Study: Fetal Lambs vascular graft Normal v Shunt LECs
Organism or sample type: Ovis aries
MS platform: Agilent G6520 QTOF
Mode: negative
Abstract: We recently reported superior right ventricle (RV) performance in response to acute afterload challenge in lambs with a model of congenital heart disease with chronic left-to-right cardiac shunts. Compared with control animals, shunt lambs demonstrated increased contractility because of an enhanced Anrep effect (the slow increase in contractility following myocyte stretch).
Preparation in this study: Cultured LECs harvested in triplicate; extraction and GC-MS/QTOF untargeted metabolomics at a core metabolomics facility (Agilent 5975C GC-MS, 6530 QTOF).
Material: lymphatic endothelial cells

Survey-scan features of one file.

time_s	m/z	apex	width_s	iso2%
939	256.898	1.1e3	35	-
939	311.169	8.9e2	16	-
940	272.884	1.4e3	46	-
940	176.044	1.2e3	73	-
940	223.024	8.8e2	9	-
941	410.843	9.0e2	4	-
941	236.998	8.1e2	10	-
942	407.278	1.0e3	64	-
943	172.829	1.3e3	23	-
943	156.945	9.8e2	56	-
943	233.041	9.7e2	14	-
946	201.112	8.3e2	12	-
947	254.900	1.8e3	135	-
947	116.956	1.5e3	26	-
947	252.902	1.3e3	28	-
947	194.987	1.1e3	6	-
947	138.937	8.9e2	8	-
947	177.037	8.1e2	17	-
948	300.991	9.8e2	55	-
948	434.869	8.9e2	25	-
951	152.043	8.6e2	6	-
953	118.022	1.3e3	12	-
953	325.185	8.4e2	11	-
954	161.004	8.6e2	13	-
955	227.201	1.0e3	28	-
955	232.928	8.2e2	8	-
956	572.076	1.1e3	12	-
957	136.985	1.3e3	13	-
957	273.022	1.1e3	6	-
957	192.883	1.0e3	23	-
958	978.976	8.3e2	20	-
959	159.014	1.2e3	13	-
959	424.837	1.1e3	58	-
959	172.830	9.5e2	29	-
959	180.860	8.8e2	40	-
960	168.837	9.9e2	39	-
961	278.942	1.0e3	25	-
962	141.016	1.4e3	23	-
962	697.140	8.5e2	6	-
963	116.960	1.1e3	10	-
964	386.968	1.1e3	11	-
964	436.858	1.0e3	74	-
964	305.217	8.8e2	49	-
964	267.035	8.7e2	11	-
965	363.035	1.8e3	7	-
965	1031.980	1.4e3	268	-
965	192.882	1.3e3	67	-
965	313.972	1.1e3	4	-
965	129.018	1.0e3	8	-
965	396.217	9.8e2	19	-
965	276.948	9.0e2	28	-
965	1015.994	8.6e2	20	-
966	371.016	1.5e3	8	-
966	194.882	1.2e3	8	-
966	481.008	1.1e3	5	-
966	807.997	1.0e3	7	-
966	325.181	9.5e2	12	-
966	223.037	9.4e2	10	-
966	305.024	9.3e2	6	-
967	256.236	1.4e3	90	-
968	429.019	1.3e3	8	-
968	199.172	1.1e3	20	-
968	828.106	8.8e2	15	-
969	236.994	1.7e3	11	-
969	1036.145	1.4e3	9	-
969	196.877	1.1e3	34	-
969	422.840	1.1e3	36	-
969	390.985	1.0e3	8	-
969	678.092	1.0e3	8	-
969	232.980	8.5e2	7	-
970	145.014	1.5e3	10	-
970	366.971	1.1e3	6	-
971	822.100	1.2e3	12	-
972	454.982	8.6e2	7	-
972	490.037	8.1e2	9	-
973	605.997	1.8e3	181	-
973	168.988	1.2e3	11	-
973	1072.175	1.0e3	10	-
974	541.028	1.3e3	14	-
974	168.990	1.3e3	15	-
974	223.016	1.2e3	5	-
974	1096.165	1.1e3	10	-
974	290.957	1.0e3	11	-
975	1074.185	1.7e3	9	-
975	267.042	1.6e3	16	-
976	547.055	1.6e3	8	-
976	171.135	1.6e3	19	-
976	190.978	1.5e3	8	-
976	337.000	1.3e3	14	-
976	194.990	8.9e2	18	-
976	406.861	8.7e2	18	-
977	904.096	1.5e3	11	-
977	547.050	1.5e3	12	-
977	193.985	1.2e3	15	-
977	601.050	1.1e3	9	-
978	577.060	1.3e3	11	-
978	412.833	9.0e2	17	-
978	203.013	8.3e2	13	-
979	160.961	1.8e3	10	-
979	384.988	1.6e3	7	-
979	416.955	1.0e3	10	-
979	783.132	9.5e2	17	-
979	669.009	8.1e2	9	-
979	362.005	8.1e2	9	-
980	216.915	1.5e3	8	-
980	336.996	1.4e3	21	-
980	367.007	1.4e3	14	-
980	414.815	1.1e3	23	-
980	176.927	8.5e2	15	-
981	254.903	1.7e3	11	-
981	300.988	1.1e3	17	-
982	256.897	1.3e3	23	-
982	978.971	8.3e2	21	-
983	256.236	1.2e3	63	-
983	348.901	1.1e3	7	-
984	161.004	1.1e3	28	-
985	414.811	1.4e3	8	-
985	366.927	1.0e3	6	-
985	225.009	9.2e2	10	-
986	115.076	1.0e3	32	-
987	396.217	1.1e3	85	-
989	252.902	1.4e3	17	-
989	194.935	1.2e3	11	-
989	258.915	1.1e3	10	-
989	173.957	9.8e2	13	-
990	141.015	1.4e3	37	-
990	258.919	1.1e3	16	-
990	122.967	1.0e3	10	-
991	116.959	1.3e3	19	-
991	123.036	8.8e2	6	-
992	141.018	1.2e3	17	-
992	422.842	1.0e3	24	-
993	254.900	1.5e3	21	-
993	170.833	1.2e3	15	-
993	276.945	1.1e3	27	-
993	412.824	1.0e3	6	-
993	196.874	8.7e2	15	-
993	416.808	8.3e2	59	-
994	168.835	9.5e2	114	-
994	408.853	9.4e2	11	-
995	502.006	1.0e3	14	-
995	636.094	8.9e2	10	-
996	444.023	1.1e3	11	-
996	997.014	8.1e2	38	-
997	390.019	1.3e3	12	-
997	258.920	1.2e3	7	-
997	325.182	9.2e2	35	-
997	737.080	8.4e2	8	-
998	502.014	1.1e3	9	-
998	606.071	9.6e2	5	-
999	386.034	1.2e3	6	-
999	143.012	1.1e3	13	-
999	412.831	8.7e2	7	-
1000	450.029	1.3e3	13	-
1000	227.201	1.1e3	142	-
1001	143.107	1.8e3	257	-
1002	123.034	1.2e3	16	-
1002	882.996	8.5e2	42	-
1003	134.875	1.1e3	76	-
1004	434.868	8.1e2	17	-
1006	300.992	9.4e2	29	-
1007	410.845	1.1e3	16	-
1008	134.968	8.2e2	18	-
1009	422.839	1.1e3	17	-
1009	233.043	9.5e2	11	-
1009	284.268	9.4e2	28	-
1009	305.222	8.9e2	11	-
1010	282.251	1.3e3	70	-
1010	194.880	1.1e3	6	-
1012	161.004	8.2e2	24	-
1014	784.141	1.3e3	14	-
1014	237.001	8.3e2	18	-
1015	347.061	9.8e2	10	-
1016	173.960	9.9e2	14	-
1017	410.844	1.3e3	29	-
1017	265.147	1.1e3	37	-
1017	170.832	1.1e3	16	-
1017	176.045	1.1e3	74	-
1018	194.883	1.3e3	7	-
1018	172.830	1.0e3	75	-
1018	311.165	8.8e2	13	-
1019	292.892	1.2e3	24	-
1019	412.826	1.0e3	6	-
1020	176.977	8.5e2	17	-
1021	176.981	1.2e3	13	-
1021	176.046	1.2e3	19	-
1021	156.945	9.4e2	45	-
1021	227.204	9.0e2	13	-
1025	258.918	1.4e3	30	-
1025	115.077	8.9e2	22	-
1028	232.925	1.7e3	27	-
1028	256.898	1.4e3	59	-
1028	233.040	8.2e2	11	-
1029	192.885	1.2e3	9	-
1030	155.946	8.8e2	37	-
1031	336.895	9.2e2	19	-
1033	414.816	9.2e2	11	-
1034	171.138	1.6e3	134	-
1034	807.990	1.3e3	97	-
1034	412.832	1.0e3	15	-
